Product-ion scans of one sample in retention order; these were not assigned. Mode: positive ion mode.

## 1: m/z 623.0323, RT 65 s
{"mz": [540.0075, 623.0289, 477.9837, 558.0243, 393.9728, 413.9684, 373.9698, 331.9554],
 "intensity": [1000, 654, 491, 297, 234, 186, 176, 168]}

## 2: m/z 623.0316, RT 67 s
{"mz": [623.0324, 540.0051, 477.9873, 393.9690, 558.0387, 455.9883, 475.9957, 558.0063],
 "intensity": [1000, 801, 426, 278, 251, 202, 191, 164]}

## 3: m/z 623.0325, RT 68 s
{"mz": [540.0078, 477.9926, 558.0102, 475.9955, 393.9690, 415.9630, 455.9790],
 "intensity": [1000, 411, 306, 266, 213, 165, 160]}

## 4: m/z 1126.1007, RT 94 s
{"mz": [188.0696, 205.0984, 922.0125, 189.0730, 923.0106, 206.0984, 146.0590, 447.3075],
 "intensity": [1000, 457, 338, 162, 114, 51, 40, 37]}

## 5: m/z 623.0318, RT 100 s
{"mz": [623.0314, 540.0068, 477.9977, 558.0206, 455.9892, 289.9389, 475.9984, 415.9776],
 "intensity": [1000, 791, 349, 217, 183, 168, 168, 150]}

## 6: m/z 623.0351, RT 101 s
{"mz": [623.0364, 540.0084, 558.0180, 393.9694, 477.9974, 371.9774],
 "intensity": [1000, 663, 329, 310, 282, 162]}

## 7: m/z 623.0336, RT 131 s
{"mz": [540.0082, 623.0310, 455.9906, 558.0236, 393.9624, 331.9570, 413.9761],
 "intensity": [1000, 899, 431, 395, 326, 310, 266]}

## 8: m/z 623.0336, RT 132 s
{"mz": [623.0287, 540.0087, 351.9674, 477.9959, 558.0105, 475.9923],
 "intensity": [1000, 641, 302, 294, 266, 198]}

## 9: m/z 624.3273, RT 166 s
{"mz": [622.0294, 540.0117, 413.9798, 455.9907, 558.0215],
 "intensity": [1000, 178, 71, 50, 43]}

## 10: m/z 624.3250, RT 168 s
{"mz": [622.0298, 540.0114, 477.9897, 351.9576, 558.0091, 393.9687, 455.9871, 476.0045, 287.9476, 129.1009],
 "intensity": [1000, 115, 87, 72, 67, 53, 51, 51, 42, 41]}

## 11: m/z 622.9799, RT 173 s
{"mz": [540.0091, 244.1298, 147.0735, 477.9844, 476.0030, 70.0647, 329.9632, 558.0303, 127.0797, 155.0853, 413.9880, 331.9678, 186.0912],
 "intensity": [1000, 621, 515, 480, 451, 354, 345, 345, 330, 330, 306, 296, 286]}

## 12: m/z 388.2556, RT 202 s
{"mz": [89.0557, 133.0835, 177.1111, 371.2279, 70.0612, 87.0383, 173.1240, 84.0757, 90.0584],
 "intensity": [1000, 916, 241, 138, 82, 52, 40, 37, 35]}

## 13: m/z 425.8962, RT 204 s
{"mz": [110.0672, 381.2260, 215.1378, 70.0597, 112.0838, 199.1057, 399.2394, 227.1041, 253.1685, 197.1285, 115.0831, 353.2293, 382.2280, 396.1507],
 "intensity": [1000, 656, 621, 508, 372, 325, 309, 300, 238, 237, 164, 152, 138, 133]}

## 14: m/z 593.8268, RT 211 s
{"mz": [229.1171, 129.1001, 84.0770, 101.0678, 455.3350, 118.0834, 483.3285, 230.1181, 406.7384, 72.0759, 183.1112, 102.0506, 342.2506, 540.3524],
 "intensity": [1000, 655, 505, 483, 408, 341, 305, 271, 265, 229, 229, 219, 205, 205]}

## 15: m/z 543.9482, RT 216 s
{"mz": [188.0692, 255.1089, 530.2772, 159.0890, 146.0576, 110.0687, 129.1006, 70.0618, 353.1956, 530.7756, 479.7550, 226.1194, 101.0665, 471.2413],
 "intensity": [1000, 343, 283, 242, 239, 238, 202, 190, 178, 170, 168, 164, 159, 159]}

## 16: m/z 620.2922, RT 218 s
{"mz": [187.1071, 540.0034, 129.0995, 286.1416, 201.1215, 413.9782, 477.9902, 558.0084, 393.9710, 120.0798, 136.0738, 351.9695, 455.9915],
 "intensity": [1000, 728, 594, 375, 314, 311, 300, 297, 293, 276, 240, 237, 223]}

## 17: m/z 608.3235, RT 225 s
{"mz": [159.0898, 234.1103, 147.0741, 130.0477, 173.1273, 129.1003, 217.0801, 315.1819, 284.1580, 70.0602, 201.1234, 298.1588, 86.0923, 468.2439],
 "intensity": [1000, 719, 519, 509, 360, 315, 308, 226, 161, 152, 150, 141, 137, 110]}

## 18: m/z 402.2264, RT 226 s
{"mz": [173.1267, 254.1626, 86.0928, 203.1038, 237.1355, 185.1037, 70.0603, 195.1141, 384.2047, 120.0778, 238.1357, 373.2389, 113.0688, 259.1569],
 "intensity": [1000, 391, 233, 224, 213, 185, 145, 133, 122, 119, 117, 105, 102, 98]}

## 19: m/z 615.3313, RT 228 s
{"mz": [159.0895, 234.1075, 129.0993, 147.0736, 173.1276, 70.0606, 130.0480, 298.1549, 84.0772, 169.1322, 315.1805, 284.1624, 217.0835, 268.1362],
 "intensity": [1000, 518, 496, 494, 347, 312, 308, 298, 237, 235, 235, 145, 126, 120]}

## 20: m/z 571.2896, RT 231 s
{"mz": [569.3160, 129.1001, 120.0775, 84.0769, 86.0909, 229.1148, 70.0612, 240.0981, 215.1348, 308.1317],
 "intensity": [1000, 137, 91, 90, 68, 52, 50, 49, 45, 44]}

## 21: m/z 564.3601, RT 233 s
{"mz": [89.0549, 133.0825, 177.1088, 120.0789, 136.0730, 547.3375, 215.1395, 110.0698, 129.0983, 221.1353, 90.0604, 87.0410, 86.0919, 131.0659],
 "intensity": [1000, 701, 200, 170, 110, 98, 96, 83, 77, 65, 48, 47, 44, 39]}

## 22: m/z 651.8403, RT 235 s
{"mz": [129.0999, 173.1279, 84.0766, 201.1234, 213.0873, 240.1362, 86.0916, 187.0696, 130.1017, 200.1389, 258.1095, 261.1554, 70.0605, 457.2443],
 "intensity": [1000, 475, 411, 224, 217, 188, 170, 127, 125, 122, 110, 104, 89, 87]}

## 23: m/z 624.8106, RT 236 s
{"mz": [622.0301, 623.0325, 540.0040, 129.1002, 70.0608, 393.9675, 84.0753, 475.9897, 201.1192, 86.0932, 558.0258, 394.9789, 84.0400, 159.0924],
 "intensity": [1000, 231, 204, 168, 107, 79, 72, 70, 69, 65, 63, 61, 52, 50]}

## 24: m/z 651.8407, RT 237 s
{"mz": [129.0992, 84.0765, 173.1288, 201.1214, 86.0914, 258.1061, 200.1376, 213.0878, 342.1313, 240.1324, 70.0604, 102.0503, 187.0680, 261.1558],
 "intensity": [1000, 356, 300, 238, 184, 153, 138, 133, 124, 103, 99, 92, 88, 82]}

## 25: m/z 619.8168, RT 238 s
{"mz": [129.0996, 173.1270, 84.0761, 201.1223, 133.0582, 213.0863, 86.0921, 240.1365, 70.0599, 342.1335, 120.0788, 457.2422, 200.1392, 187.0693],
 "intensity": [1000, 417, 301, 257, 226, 185, 154, 154, 151, 133, 112, 109, 104, 103]}

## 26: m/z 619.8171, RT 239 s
{"mz": [129.0994, 173.1268, 84.0759, 133.0579, 201.1235, 240.1355, 213.0880, 86.0916, 342.1294, 120.0783, 200.1369, 258.1083, 70.0603, 457.2456],
 "intensity": [1000, 490, 328, 272, 230, 220, 214, 209, 201, 151, 138, 136, 130, 126]}

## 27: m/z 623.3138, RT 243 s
{"mz": [540.0044, 558.0211, 86.0907, 331.9573, 475.9985, 455.9861, 84.0734, 129.0991, 477.9898, 215.1367, 199.0691, 189.0898, 120.0756, 173.1243],
 "intensity": [1000, 646, 516, 484, 443, 431, 423, 406, 394, 337, 309, 289, 256, 248]}

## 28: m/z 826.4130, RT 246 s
{"mz": [129.0994, 244.0918, 120.0774, 86.0925, 173.1277, 113.0665, 227.0642, 215.1380, 201.1234, 133.0581, 728.3962, 102.0487, 84.0762, 200.1390],
 "intensity": [1000, 733, 506, 460, 440, 346, 325, 323, 321, 300, 268, 256, 255, 251]}

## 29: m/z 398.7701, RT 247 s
{"mz": [384.1730, 261.1032, 358.1949, 305.0947, 110.0917, 260.0618, 247.0871, 234.0784, 302.1288, 246.0812, 205.0380, 249.1055, 338.1887, 260.0991],
 "intensity": [1000, 874, 649, 330, 273, 164, 157, 134, 126, 122, 120, 111, 110, 108]}

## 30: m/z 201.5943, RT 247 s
{"mz": [110.0925, 201.5949],
 "intensity": [1000, 337]}

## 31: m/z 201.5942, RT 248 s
{"mz": [110.0930, 98.0938, 193.0920, 191.0584, 96.0767],
 "intensity": [1000, 278, 241, 128, 113]}

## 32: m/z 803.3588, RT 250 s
{"mz": [402.1836, 384.1758, 403.1857, 129.0978, 405.2090],
 "intensity": [1000, 247, 166, 59, 55]}

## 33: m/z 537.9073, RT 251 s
{"mz": [110.0681, 159.0910, 129.0989, 130.0629, 257.1251, 84.0769, 169.0743, 104.0504, 239.1158, 273.1360, 240.1342, 170.0579, 394.1838, 86.0904],
 "intensity": [1000, 574, 548, 542, 467, 415, 402, 349, 328, 235, 222, 174, 174, 169]}

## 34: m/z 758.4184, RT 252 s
{"mz": [187.1070, 288.1560, 188.1103, 86.0931, 70.0600, 201.0863, 173.0895, 129.0983, 102.0543, 357.1436, 300.1568, 589.2828, 470.2307, 527.3210],
 "intensity": [1000, 155, 140, 132, 123, 98, 82, 55, 53, 52, 51, 47, 43, 42]}

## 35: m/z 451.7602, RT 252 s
{"mz": [173.1269, 254.1599, 86.0937, 237.1336, 401.2291, 384.2056, 185.0999, 70.0594, 302.1745, 373.2389, 120.0798, 195.1126, 201.1188, 128.1030],
 "intensity": [1000, 405, 331, 186, 172, 160, 159, 137, 125, 118, 100, 90, 90, 86]}

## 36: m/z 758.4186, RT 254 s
{"mz": [187.1066, 86.0921, 201.0846, 288.1590, 173.0898, 70.0604, 188.1119, 357.1414, 529.3066, 495.2704, 129.1013, 84.0749, 460.2397, 215.1380],
 "intensity": [1000, 155, 130, 119, 79, 78, 75, 59, 54, 52, 50, 47, 45, 43]}

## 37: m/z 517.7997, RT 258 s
{"mz": [120.0775, 173.1269, 201.0849, 129.0991, 201.1224, 84.0769, 102.0513, 84.0398, 177.1022, 228.1700, 499.3232, 86.0920, 90.0518, 370.2455],
 "intensity": [1000, 913, 483, 404, 398, 297, 275, 174, 166, 140, 130, 117, 116, 116]}

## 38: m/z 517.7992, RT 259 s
{"mz": [120.0778, 173.1273, 201.0866, 129.0998, 201.1236, 84.0764, 102.0512, 84.0402, 86.0925, 177.1013, 228.1711, 90.0507, 228.1335, 185.1273],
 "intensity": [1000, 985, 514, 510, 397, 345, 311, 275, 203, 155, 155, 149, 115, 93]}

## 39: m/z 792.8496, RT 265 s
{"mz": [229.1537, 86.0912, 340.1484, 245.0758, 455.1806, 216.0987, 129.0991, 70.0603, 699.2478, 312.1569, 84.0373, 217.0809, 342.0962, 229.1173],
 "intensity": [1000, 220, 207, 203, 175, 161, 148, 133, 131, 124, 117, 117, 117, 107]}

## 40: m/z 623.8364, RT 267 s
{"mz": [622.0289, 540.0036, 129.1030, 120.0809, 558.0097, 84.0761, 323.1517, 477.9835, 415.9738, 200.1848, 216.0892, 476.9982],
 "intensity": [1000, 231, 121, 79, 66, 64, 51, 51, 50, 41, 41, 41]}

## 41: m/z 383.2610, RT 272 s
{"mz": [83.0451, 304.2119, 346.2241, 300.2175, 113.0561, 97.0612, 174.1484, 115.0722, 304.7127, 318.2293, 85.0620, 120.0793, 81.0664, 238.1813],
 "intensity": [1000, 407, 207, 193, 158, 131, 130, 88, 86, 83, 78, 75, 69, 66]}

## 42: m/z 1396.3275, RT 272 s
{"mz": [274.0930, 292.1029, 204.0855, 366.1399, 657.2354, 803.2932, 138.0517, 186.0753, 293.1107, 275.0976, 1364.2383, 804.3005, 367.1474, 658.2253],
 "intensity": [1000, 675, 658, 461, 389, 175, 160, 107, 107, 104, 93, 77, 72, 72]}

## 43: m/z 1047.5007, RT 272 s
{"mz": [274.0931, 204.0865, 138.0529, 292.1070, 168.0653, 186.0751, 366.1436, 275.0961, 197.0431, 256.0826, 179.0316, 196.0586, 715.3484, 167.0312],
 "intensity": [1000, 567, 399, 392, 296, 209, 146, 136, 118, 106, 102, 96, 94, 93]}

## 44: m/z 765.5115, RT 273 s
{"mz": [546.3647, 434.3124, 704.4595, 547.3657, 416.3038, 592.4053, 705.4575, 435.3149, 607.4142, 530.3683, 528.3533, 129.0970, 444.2993, 462.3064],
 "intensity": [1000, 421, 304, 236, 222, 220, 153, 134, 127, 115, 111, 85, 76, 73]}

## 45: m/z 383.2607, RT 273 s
{"mz": [83.0448, 304.2119, 300.2171, 304.7139, 113.0571, 97.0616, 174.1477, 156.1377, 186.1470, 346.2267, 99.0770, 81.0653, 115.0745, 121.0989],
 "intensity": [1000, 381, 247, 142, 141, 104, 100, 97, 87, 80, 75, 70, 62, 62]}

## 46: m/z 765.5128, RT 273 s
{"mz": [546.3656, 434.3138, 547.3643, 704.4562, 592.4042, 530.3683, 416.3041, 528.3536, 129.0995, 705.4574, 607.4113, 462.3104, 529.3542, 435.3199],
 "intensity": [1000, 435, 352, 278, 209, 189, 148, 136, 124, 118, 112, 96, 92, 89]}

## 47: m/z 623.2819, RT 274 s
{"mz": [623.2793, 540.0038, 526.2292, 136.0729, 475.9945, 415.9736, 86.0921, 455.9888, 477.9860, 393.9734, 84.0760, 413.1491, 413.9843, 558.0121],
 "intensity": [1000, 705, 464, 440, 353, 280, 263, 241, 239, 215, 205, 200, 191, 171]}

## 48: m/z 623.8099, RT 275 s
{"mz": [622.0286, 136.0729, 540.0054, 86.0920, 129.0979, 159.0892, 475.9994, 173.1315, 159.1093, 477.9934, 393.9701, 558.0209, 295.1534, 237.1170],
 "intensity": [1000, 165, 104, 60, 60, 56, 53, 49, 48, 48, 47, 47, 39, 38]}

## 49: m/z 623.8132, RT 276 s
{"mz": [622.0292, 540.0108, 477.9923, 129.0989, 86.0909, 136.0746, 455.9811, 159.0881, 336.1565],
 "intensity": [1000, 190, 126, 79, 77, 72, 63, 47, 46]}

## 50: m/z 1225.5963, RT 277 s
{"mz": [274.0925, 204.0852, 292.1038, 186.0759, 234.1086, 167.0334, 495.1868, 366.1409, 275.0937, 126.0537, 168.0634, 715.3778, 657.2344, 197.0458],
 "intensity": [1000, 497, 490, 301, 156, 149, 140, 111, 103, 100, 89, 81, 79, 72]}

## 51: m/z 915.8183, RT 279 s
{"mz": [234.1101, 86.0924, 274.0880, 789.9985, 70.0600, 147.0768, 452.2388, 196.0616, 292.0972, 230.1537, 903.4377, 708.3677, 369.2203, 185.1278],
 "intensity": [1000, 976, 648, 530, 348, 300, 287, 275, 267, 255, 255, 247, 243, 239]}

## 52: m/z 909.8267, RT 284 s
{"mz": [234.1087, 147.0742, 86.0924, 256.1296, 430.2323, 217.0821, 369.2146, 238.1189, 130.0472, 159.0901, 315.1818, 169.0962, 129.0991, 357.1429],
 "intensity": [1000, 413, 404, 339, 328, 267, 246, 238, 228, 223, 222, 213, 207, 201]}

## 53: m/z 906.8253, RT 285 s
{"mz": [234.1081, 147.0746, 430.2320, 86.0919, 217.0815, 201.0862, 129.0993, 256.1293, 369.2133, 715.3628, 903.4429, 315.1809, 130.0470, 665.3665],
 "intensity": [1000, 432, 370, 287, 272, 251, 242, 242, 212, 209, 207, 207, 200, 185]}

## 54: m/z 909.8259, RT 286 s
{"mz": [234.1087, 147.0740, 430.2311, 86.0923, 256.1296, 369.2143, 217.0818, 715.3624, 159.0900, 238.1191, 201.0855, 130.0472, 173.0923, 351.2061],
 "intensity": [1000, 456, 359, 358, 287, 281, 280, 257, 248, 233, 224, 220, 190, 182]}

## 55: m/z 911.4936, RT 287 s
{"mz": [234.1095, 430.2319, 86.0917, 147.0742, 715.3648, 256.1310, 238.1180, 217.0814, 159.0888, 130.0466, 284.1599, 369.2169, 201.0870, 173.0909],
 "intensity": [1000, 500, 454, 444, 317, 294, 260, 257, 241, 214, 204, 186, 184, 180]}

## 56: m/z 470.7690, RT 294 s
{"mz": [86.0924, 254.1613, 237.1346, 185.1002, 173.1272, 259.1543, 419.2444, 197.1283, 225.1197, 70.0594, 113.0673, 120.0764, 115.0860, 255.1652],
 "intensity": [1000, 710, 702, 422, 391, 371, 354, 329, 251, 214, 186, 181, 178, 170]}

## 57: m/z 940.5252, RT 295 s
{"mz": [940.5250, 237.1356, 499.2690, 384.2069, 516.2888, 212.1394, 937.4597, 843.4723, 678.3912, 938.4595, 173.1277, 86.0902, 312.1556, 356.2036],
 "intensity": [1000, 122, 70, 62, 45, 40, 40, 36, 33, 31, 27, 26, 25, 23]}

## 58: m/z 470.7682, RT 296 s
{"mz": [86.0920, 254.1602, 237.1343, 263.1380, 185.1047, 173.1283, 197.1270, 419.2392, 195.1119, 116.0676, 225.1212, 70.0600, 84.0407, 112.0831],
 "intensity": [1000, 835, 729, 532, 523, 506, 500, 499, 382, 341, 322, 291, 268, 235]}

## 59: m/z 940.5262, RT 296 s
{"mz": [940.5252, 237.1339, 384.2023, 516.2973, 86.0904, 356.2144, 678.4015, 937.4363, 212.1393, 397.2614, 385.2088, 499.2697, 402.2222, 238.1355],
 "intensity": [1000, 104, 59, 53, 50, 43, 41, 40, 38, 38, 36, 35, 29, 27]}

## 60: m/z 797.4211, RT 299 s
{"mz": [169.1316, 373.1512, 197.1283, 486.2351, 458.2408, 316.1308, 312.1925, 86.0923, 374.1543, 345.1552, 459.2421, 583.2847, 116.0673, 259.1093],
 "intensity": [1000, 782, 637, 511, 502, 416, 276, 228, 186, 182, 161, 133, 117, 115]}

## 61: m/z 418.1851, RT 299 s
{"mz": [400.1685, 346.6585, 401.1682, 342.1259, 297.1253, 347.1591, 291.1432, 389.1443, 287.0831, 261.1044, 347.6593, 340.1521, 343.1310, 402.1750],
 "intensity": [1000, 523, 312, 248, 193, 175, 132, 109, 88, 78, 75, 74, 70, 64]}

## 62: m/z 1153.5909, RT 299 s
{"mz": [472.2427, 486.2364, 473.2452, 668.3636, 169.1324, 458.2421, 682.3566, 373.1514, 326.1721, 474.2458, 669.3665, 583.2867, 262.1020, 487.2366],
 "intensity": [1000, 233, 204, 173, 124, 97, 83, 81, 71, 62, 59, 56, 50, 44]}

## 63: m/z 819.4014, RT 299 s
{"mz": [819.3992, 722.3522, 723.3491, 561.2977, 120.0776, 676.3391, 334.1733, 169.1289, 129.0971],
 "intensity": [1000, 139, 55, 49, 43, 42, 37, 34, 33]}

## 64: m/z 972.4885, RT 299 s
{"mz": [572.2220, 501.1856, 643.2622, 388.1011, 473.1886, 573.2271, 158.0415, 86.0919, 502.1902, 644.2554, 547.2911, 455.1759, 756.3490, 231.0602],
 "intensity": [1000, 738, 659, 549, 326, 257, 155, 147, 146, 141, 121, 118, 109, 106]}

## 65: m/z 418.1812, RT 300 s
{"mz": [418.1788, 400.1684, 342.1270, 401.1713, 96.0760, 346.6577, 347.1612, 343.1306, 297.1216, 389.1440, 261.1037, 291.1427, 386.1488, 287.0836],
 "intensity": [1000, 986, 442, 235, 186, 167, 123, 113, 111, 105, 100, 90, 79, 74]}

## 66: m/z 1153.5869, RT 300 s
{"mz": [472.2415, 473.2427, 668.3640, 486.2357, 169.1315, 373.1541, 326.1686, 458.2413, 583.2854, 669.3622, 262.1028, 682.3495, 407.2652, 487.2446],
 "intensity": [1000, 262, 242, 197, 167, 139, 112, 110, 81, 80, 71, 70, 54, 51]}

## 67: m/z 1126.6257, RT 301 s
{"mz": [1126.6296, 1027.5510],
 "intensity": [1000, 49]}

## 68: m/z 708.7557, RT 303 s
{"mz": [86.0933, 129.0993, 342.2047, 186.1208, 228.1350, 299.2074, 229.1184, 404.2500, 84.0762, 201.1208, 285.1937, 242.1846, 341.2157, 398.2821],
 "intensity": [1000, 923, 545, 502, 392, 347, 307, 228, 205, 204, 171, 166, 159, 151]}

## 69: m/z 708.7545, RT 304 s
{"mz": [86.0918, 129.0995, 186.1228, 228.1347, 229.1191, 201.1228, 342.2040, 404.2516, 398.2794, 625.4079, 87.0961, 242.1843, 455.2882, 285.1958],
 "intensity": [1000, 950, 390, 337, 280, 272, 205, 189, 183, 146, 143, 136, 122, 121]}

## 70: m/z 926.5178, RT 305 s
{"mz": [922.0088, 923.0150, 789.9891, 924.0148, 677.9847, 565.9630, 570.3484, 183.1499, 439.2588, 571.3494, 324.2330, 357.1805],
 "intensity": [1000, 480, 129, 81, 65, 38, 36, 32, 28, 27, 24, 22]}

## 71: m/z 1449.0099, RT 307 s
{"mz": [729.3968, 730.3982, 535.2875, 632.3426, 614.3339, 438.2401, 876.4594, 731.4047, 633.3447, 264.1709, 877.4460, 341.1851, 439.2350, 517.2756],
 "intensity": [1000, 387, 352, 264, 226, 155, 128, 121, 104, 79, 73, 64, 59, 55]}

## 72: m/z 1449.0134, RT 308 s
{"mz": [729.3932, 730.3973, 632.3428, 535.2887, 614.3273, 536.2912, 438.2372, 731.3967, 876.4599, 877.4630, 633.3445, 264.1695, 615.3391, 586.3224],
 "intensity": [1000, 487, 311, 307, 154, 154, 137, 128, 128, 95, 73, 69, 61, 35]}

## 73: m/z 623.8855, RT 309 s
{"mz": [622.0312, 540.0013, 187.1421, 86.0920, 129.0982, 393.9735, 477.9940, 215.1412, 171.1113, 385.2487, 327.1727, 155.0783, 558.0217, 309.1255],
 "intensity": [1000, 210, 205, 77, 74, 70, 63, 61, 60, 55, 54, 52, 49, 48]}

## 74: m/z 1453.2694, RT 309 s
{"mz": [729.3944, 730.3977, 535.2876, 632.3438, 614.3327, 536.2929, 731.3965, 438.2387, 876.4662, 633.3562, 615.3333, 877.4663, 878.4583, 341.1849],
 "intensity": [1000, 499, 341, 227, 154, 146, 137, 103, 94, 78, 59, 55, 49, 46]}

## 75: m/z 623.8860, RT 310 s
{"mz": [622.0294, 187.1434, 86.0924, 540.0107, 226.1550, 215.1387, 70.0602, 129.1003, 477.9919, 171.1127, 382.2478, 369.2101, 185.0897, 252.1312],
 "intensity": [1000, 506, 351, 240, 183, 173, 141, 138, 130, 116, 100, 100, 97, 84]}

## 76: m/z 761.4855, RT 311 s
{"mz": [187.1432, 215.1393, 270.1450, 226.1544, 283.1761, 86.0924, 482.2995, 626.4235, 302.1719, 369.2166, 610.8990, 129.1003, 188.1464, 382.2427],
 "intensity": [1000, 496, 260, 245, 244, 230, 181, 177, 169, 139, 121, 114, 107, 105]}

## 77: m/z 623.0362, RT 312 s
{"mz": [187.1431, 86.0921, 215.1382, 129.0999, 540.0051, 369.2144, 284.2007, 270.1451, 272.1609, 623.0308, 70.0605, 283.1762, 185.0928, 227.1715],
 "intensity": [1000, 513, 377, 275, 224, 223, 207, 199, 191, 183, 180, 175, 171, 148]}

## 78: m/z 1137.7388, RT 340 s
{"mz": [274.0930, 204.0857, 168.0641, 138.0520, 366.1415, 292.1024, 186.0751, 187.1442, 215.1385, 197.0411, 500.3082, 275.0962, 196.0569, 167.0318],
 "intensity": [1000, 740, 584, 413, 412, 327, 308, 255, 141, 130, 124, 100, 99, 99]}

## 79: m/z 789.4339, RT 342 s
{"mz": [229.1547, 326.1740, 373.1541, 316.1313, 86.0930, 537.2682, 454.2315, 169.1321, 486.2373, 259.1076, 70.0604, 458.2398, 183.1482, 555.2784],
 "intensity": [1000, 395, 368, 304, 287, 271, 218, 209, 207, 192, 177, 169, 142, 134]}

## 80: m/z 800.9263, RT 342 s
{"mz": [229.1544, 373.1528, 316.1302, 169.1327, 486.2376, 86.0925, 458.2404, 230.1584, 259.1092, 70.0614, 555.2787, 345.1628, 374.1538, 343.1989],
 "intensity": [1000, 307, 229, 209, 168, 165, 155, 145, 142, 110, 102, 99, 91, 90]}

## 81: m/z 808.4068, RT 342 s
{"mz": [229.1546, 523.2385, 487.2486, 523.7408, 587.2707, 623.7927, 637.7888, 615.7814, 808.4097, 373.1529, 587.7699, 316.1304, 628.7914, 451.7284],
 "intensity": [1000, 434, 431, 349, 312, 291, 252, 211, 209, 208, 196, 176, 172, 171]}

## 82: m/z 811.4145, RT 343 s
{"mz": [229.1548, 811.4161, 523.2354, 487.2466, 623.7974, 523.7408, 587.7731, 615.7849, 680.3381, 624.2992, 587.2676, 487.7469, 316.1338, 808.4095],
 "intensity": [1000, 564, 514, 463, 416, 406, 309, 243, 235, 215, 211, 210, 208, 205]}

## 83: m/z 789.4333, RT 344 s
{"mz": [229.1546, 373.1518, 316.1302, 326.1720, 537.2676, 169.1325, 86.0923, 486.2354, 458.2404, 70.0602, 454.2304, 259.1082, 555.2784, 183.1488],
 "intensity": [1000, 395, 330, 267, 257, 235, 224, 188, 181, 170, 167, 166, 148, 138]}

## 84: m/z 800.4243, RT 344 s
{"mz": [229.1550, 373.1515, 169.1323, 316.1318, 486.2367, 259.1068, 458.2427, 345.1561, 230.1572, 86.0922, 537.2714, 70.0604, 480.2264, 183.1488],
 "intensity": [1000, 247, 191, 184, 137, 125, 119, 112, 107, 104, 88, 87, 74, 64]}

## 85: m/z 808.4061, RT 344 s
{"mz": [229.1554, 523.2419, 487.2460, 587.2676, 523.7439, 623.7965, 451.7276, 487.7459, 637.7897, 624.2949, 373.1534, 587.7706, 615.7828, 531.7507],
 "intensity": [1000, 489, 414, 351, 318, 260, 215, 213, 212, 202, 200, 195, 167, 166]}

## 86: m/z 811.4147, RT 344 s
{"mz": [229.1543, 523.2376, 487.2464, 811.4147, 623.7952, 523.7418, 624.2982, 637.7930, 373.1537, 487.7448, 587.2699, 587.7667, 638.2952, 808.4106],
 "intensity": [1000, 612, 558, 521, 357, 296, 293, 281, 258, 255, 233, 213, 196, 167]}

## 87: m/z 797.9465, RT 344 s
{"mz": [229.1551, 373.1509, 316.1310, 169.1318, 230.1584, 458.2386, 486.2374, 86.0915, 70.0607, 480.2269, 537.2663, 345.1557, 288.1331, 259.1086],
 "intensity": [1000, 327, 244, 185, 139, 130, 128, 126, 109, 106, 92, 85, 83, 80]}

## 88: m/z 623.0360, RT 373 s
{"mz": [623.0363, 540.0095, 477.9911, 321.1282, 325.1374],
 "intensity": [1000, 713, 331, 231, 227]}

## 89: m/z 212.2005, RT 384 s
{"mz": [212.2005, 170.1514, 83.0813, 97.0953, 123.0765, 69.0641, 121.1043],
 "intensity": [1000, 161, 70, 30, 22, 15, 12]}

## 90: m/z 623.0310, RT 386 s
{"mz": [623.0325, 540.0099, 477.9919, 558.0283, 237.1112, 109.0620, 209.0769, 223.0924, 331.9520, 137.0553, 309.1349],
 "intensity": [1000, 690, 427, 404, 329, 305, 291, 286, 277, 268, 268]}

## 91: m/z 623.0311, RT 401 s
{"mz": [623.0306, 540.0082, 269.1404, 558.0253, 621.4257, 123.0450],
 "intensity": [1000, 542, 314, 291, 287, 269]}

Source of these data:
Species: Homo sapiens
MS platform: maXis
Study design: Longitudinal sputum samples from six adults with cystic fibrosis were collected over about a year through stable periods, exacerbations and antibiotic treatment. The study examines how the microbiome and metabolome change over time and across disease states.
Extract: ethyl acetate and methanol
Clinical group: cystic fibrosis
Material: sputum
Method: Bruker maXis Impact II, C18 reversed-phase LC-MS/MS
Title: Longitudinal CF Sputum Samples
MassIVE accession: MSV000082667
